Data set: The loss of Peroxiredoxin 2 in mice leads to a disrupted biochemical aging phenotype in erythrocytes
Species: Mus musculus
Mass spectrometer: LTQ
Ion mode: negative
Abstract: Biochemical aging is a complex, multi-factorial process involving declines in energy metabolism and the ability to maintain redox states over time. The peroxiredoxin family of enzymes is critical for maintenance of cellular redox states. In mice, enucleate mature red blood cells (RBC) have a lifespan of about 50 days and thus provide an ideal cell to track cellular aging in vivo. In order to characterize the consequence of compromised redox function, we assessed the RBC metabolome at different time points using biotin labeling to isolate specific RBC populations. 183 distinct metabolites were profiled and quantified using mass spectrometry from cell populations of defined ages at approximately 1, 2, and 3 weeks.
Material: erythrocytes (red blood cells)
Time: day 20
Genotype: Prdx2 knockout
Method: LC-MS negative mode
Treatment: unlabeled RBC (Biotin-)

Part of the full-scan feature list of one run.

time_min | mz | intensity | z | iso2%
4.82 | 533.0 | 1.1e3 | - | -
4.82 | 625.6 | 1.0e3 | - | -
4.82 | 245.8 | 1.0e3 | - | -
4.83 | 380.0 | 7.6e3 | 1 | -
4.83 | 440.5 | 4.4e3 | - | -
4.83 | 381.8 | 3.6e3 | 1 | -
4.83 | 441.6 | 2.8e3 | - | -
4.83 | 443.8 | 2.4e3 | - | -
4.83 | 384.0 | 1.6e3 | - | -
4.83 | 482.5 | 1.6e3 | - | -
4.83 | 540.3 | 1.3e3 | - | -
4.83 | 597.2 | 1.3e3 | - | -
4.83 | 110.2 | 1.2e3 | - | -
4.83 | 326.1 | 1.1e3 | - | -
4.83 | 412.5 | 1.1e3 | - | -
4.83 | 366.3 | 1.1e3 | - | -
4.83 | 434.5 | 1.1e3 | - | -
4.83 | 563.9 | 1.0e3 | - | -
4.83 | 443.0 | 2.0e3 | - | -
4.83 | 511.4 | 1.1e3 | - | -
4.84 | 270.4 | 1.9e3 | - | -
4.84 | 449.8 | 1.8e3 | - | -
4.84 | 476.1 | 1.3e3 | - | -
4.84 | 399.3 | 1.3e3 | - | -
4.84 | 462.6 | 1.3e3 | - | -
4.84 | 460.4 | 1.2e3 | - | -
4.84 | 448.8 | 1.2e3 | - | -
4.84 | 336.7 | 1.2e3 | - | -
4.84 | 452.7 | 1.1e3 | - | -
4.84 | 716.5 | 1.0e3 | - | -
4.84 | 578.8 | 1.0e3 | - | -
4.85 | 228.3 | 4.2e3 | - | -
4.85 | 268.5 | 2.4e3 | - | -
4.85 | 484.5 | 1.7e3 | - | -
4.85 | 438.2 | 1.4e3 | - | -
4.85 | 351.3 | 1.3e3 | - | -
4.85 | 415.9 | 1.2e3 | - | -
4.85 | 608.0 | 1.1e3 | - | -
4.85 | 486.1 | 1.0e3 | - | -
4.86 | 266.4 | 6.3e3 | - | -
4.86 | 411.8 | 1.7e3 | - | -
4.86 | 474.7 | 1.4e3 | - | -
4.86 | 583.6 | 1.4e3 | - | -
4.86 | 385.4 | 1.2e3 | - | -
4.86 | 447.3 | 1.2e3 | - | -
4.86 | 349.8 | 1.2e3 | - | -
4.86 | 357.4 | 1.2e3 | - | -
4.86 | 707.8 | 1.1e3 | - | -
4.86 | 343.6 | 4.4e3 | - | -
4.86 | 238.2 | 3.8e3 | - | -
4.86 | 400.9 | 2.9e3 | - | -
4.86 | 439.9 | 1.8e3 | - | -
4.86 | 353.3 | 1.7e3 | - | -
4.86 | 378.7 | 1.5e3 | - | -
4.86 | 409.6 | 1.4e3 | - | -
4.86 | 366.1 | 1.3e3 | - | -
4.86 | 555.7 | 1.2e3 | - | -
4.87 | 345.5 | 1.1e4 | 1 | 9
4.87 | 344.5 | 1.1e4 | - | -
4.87 | 342.5 | 5.1e3 | - | -
4.87 | 572.2 | 3.0e3 | 1 | -
4.87 | 341.4 | 2.7e3 | - | -
4.87 | 340.5 | 2.1e3 | - | -
4.87 | 384.6 | 1.8e3 | - | -
4.87 | 339.3 | 1.8e3 | - | -
4.87 | 337.3 | 1.8e3 | - | -
4.87 | 468.9 | 1.5e3 | - | -
4.87 | 310.2 | 1.4e3 | - | -
4.87 | 478.6 | 1.4e3 | - | -
4.87 | 470.9 | 1.4e3 | - | -
4.87 | 416.4 | 1.3e3 | - | -
4.87 | 406.2 | 1.2e3 | - | -
4.87 | 426.7 | 1.2e3 | - | -
4.87 | 534.4 | 1.0e3 | - | -
4.88 | 326.4 | 3.3e3 | - | -
4.88 | 330.5 | 3.1e3 | - | -
4.88 | 336.5 | 1.8e3 | - | -
4.88 | 392.4 | 1.7e3 | - | -
4.88 | 394.8 | 1.4e3 | - | -
4.88 | 338.5 | 1.3e3 | - | -
4.88 | 425.5 | 1.3e3 | - | -
4.88 | 553.2 | 1.2e3 | - | -
4.88 | 335.5 | 1.1e3 | - | -
4.88 | 488.0 | 1.1e3 | - | -
4.88 | 381.2 | 1.0e3 | - | -
4.89 | 312.6 | 6.1e3 | - | -
4.89 | 524.1 | 2.2e3 | - | -
4.89 | 445.7 | 1.9e3 | - | -
4.89 | 321.5 | 1.6e3 | - | -
4.89 | 272.4 | 1.4e3 | - | -
4.89 | 482.6 | 1.3e3 | - | -
4.89 | 564.7 | 1.3e3 | - | -
4.90 | 516.2 | 4.6e3 | 1 | -
4.90 | 542.1 | 3.0e3 | 1 | -
4.90 | 462.2 | 2.2e3 | - | -
4.90 | 350.4 | 2.2e3 | - | -
4.90 | 420.6 | 1.0e3 | - | -
4.90 | 231.1 | 2.1e3 | - | -
4.90 | 354.2 | 1.8e3 | - | -
4.90 | 387.6 | 1.6e3 | - | -
4.91 | 334.6 | 7.2e3 | - | -
4.91 | 446.2 | 1.9e3 | - | -
4.91 | 287.1 | 1.8e3 | - | -
4.91 | 426.4 | 1.6e3 | - | -
4.91 | 413.2 | 1.4e3 | - | -
4.92 | 418.4 | 3.8e3 | - | -
4.92 | 365.7 | 2.2e3 | - | -
4.92 | 690.4 | 2.1e3 | - | -
4.92 | 480.3 | 2.0e3 | - | -
4.92 | 373.1 | 1.9e3 | - | -
4.92 | 355.4 | 1.6e3 | - | -
4.92 | 286.2 | 1.4e3 | - | -
4.92 | 487.0 | 1.3e3 | - | -
4.92 | 685.2 | 8.2e3 | 1 | -
4.92 | 794.2 | 6.2e3 | - | -
4.92 | 202.4 | 5.7e3 | - | -
4.92 | 443.1 | 5.5e3 | - | -
4.92 | 207.0 | 5.4e3 | - | -
4.92 | 495.3 | 4.0e3 | - | -
4.92 | 370.6 | 4.0e3 | - | -
4.92 | 374.7 | 3.4e3 | - | -
4.92 | 372.5 | 3.2e3 | - | -
4.92 | 273.1 | 3.1e3 | - | -
4.92 | 457.5 | 3.0e3 | - | -
4.92 | 461.6 | 3.0e3 | - | -
4.92 | 496.7 | 2.7e3 | - | -
4.92 | 519.6 | 2.5e3 | - | -
4.92 | 591.6 | 2.3e3 | - | -
4.92 | 499.3 | 2.3e3 | - | -
4.92 | 274.1 | 2.2e3 | - | -
4.92 | 221.2 | 2.1e3 | - | -
4.92 | 555.4 | 2.1e3 | - | -
4.92 | 413.8 | 2.0e3 | - | -
4.92 | 592.4 | 1.8e3 | - | -
4.92 | 392.9 | 1.8e3 | - | -
4.92 | 385.5 | 1.8e3 | - | -
4.92 | 847.9 | 1.6e3 | - | -
4.92 | 827.8 | 1.5e3 | - | -
4.92 | 467.8 | 1.5e3 | - | -
4.92 | 667.3 | 1.3e3 | - | -
4.92 | 404.9 | 1.3e3 | - | -
4.92 | 454.7 | 1.2e3 | - | -
4.92 | 550.2 | 1.1e3 | - | -
4.92 | 644.1 | 1.1e3 | - | -
4.92 | 564.2 | 1.0e3 | - | -
4.92 | 276.1 | 1.0e3 | - | -
4.93 | 252.0 | 1.2e4 | - | -
4.93 | 234.5 | 7.3e3 | - | -
4.93 | 417.9 | 6.4e3 | - | -
4.93 | 364.2 | 4.9e3 | - | -
4.93 | 476.6 | 4.7e3 | - | -
4.93 | 421.2 | 4.2e3 | - | -
4.93 | 264.9 | 3.0e3 | - | -
4.93 | 246.8 | 2.9e3 | - | -
4.93 | 612.8 | 2.9e3 | - | -
4.93 | 419.5 | 2.8e3 | - | -
4.93 | 300.2 | 2.7e3 | - | -
4.93 | 584.2 | 2.7e3 | - | -
4.93 | 378.5 | 2.7e3 | - | -
4.93 | 538.4 | 2.6e3 | - | -
4.93 | 682.7 | 2.6e3 | - | -
4.93 | 508.5 | 2.4e3 | 1 | -
4.93 | 280.3 | 2.3e3 | - | -
4.93 | 453.8 | 2.2e3 | - | -
4.93 | 395.5 | 2.1e3 | - | -
4.93 | 471.4 | 2.0e3 | - | -
4.93 | 359.1 | 2.0e3 | - | -
4.93 | 439.4 | 1.9e3 | - | -
4.93 | 407.3 | 1.9e3 | - | -
4.93 | 370.9 | 1.8e3 | - | -
4.93 | 465.4 | 1.6e3 | - | -
4.93 | 855.9 | 1.6e3 | - | -
4.93 | 560.1 | 1.6e3 | - | -
4.93 | 650.0 | 1.5e3 | - | -
4.93 | 740.6 | 1.4e3 | - | -
4.93 | 569.7 | 1.4e3 | - | -
4.93 | 876.8 | 1.2e3 | - | -
4.93 | 599.6 | 1.1e3 | - | -
4.93 | 472.7 | 1.1e3 | - | -
4.93 | 730.6 | 1.0e3 | - | -
4.93 | 292.0 | 1.0e3 | - | -
4.93 | 392.0 | 1.0e3 | - | -
4.94 | 250.1 | 9.4e3 | - | -
4.94 | 210.1 | 5.8e3 | - | -
4.94 | 436.9 | 3.4e3 | - | -
4.94 | 403.1 | 3.3e3 | - | -
4.94 | 267.3 | 3.2e3 | - | -
4.94 | 646.7 | 2.6e3 | - | -
4.94 | 431.0 | 2.5e3 | - | -
4.94 | 642.5 | 2.4e3 | - | -
4.94 | 369.3 | 2.1e3 | - | -
4.94 | 734.6 | 1.7e3 | - | -
4.94 | 415.3 | 1.6e3 | - | -
4.94 | 518.4 | 1.5e3 | - | -
4.94 | 594.4 | 1.4e3 | - | -
4.94 | 259.5 | 1.1e3 | - | -
4.94 | 485.6 | 1.1e3 | - | -
4.94 | 541.3 | 1.1e3 | - | -
4.94 | 235.2 | 8.5e3 | - | -
4.94 | 266.3 | 5.1e3 | - | -
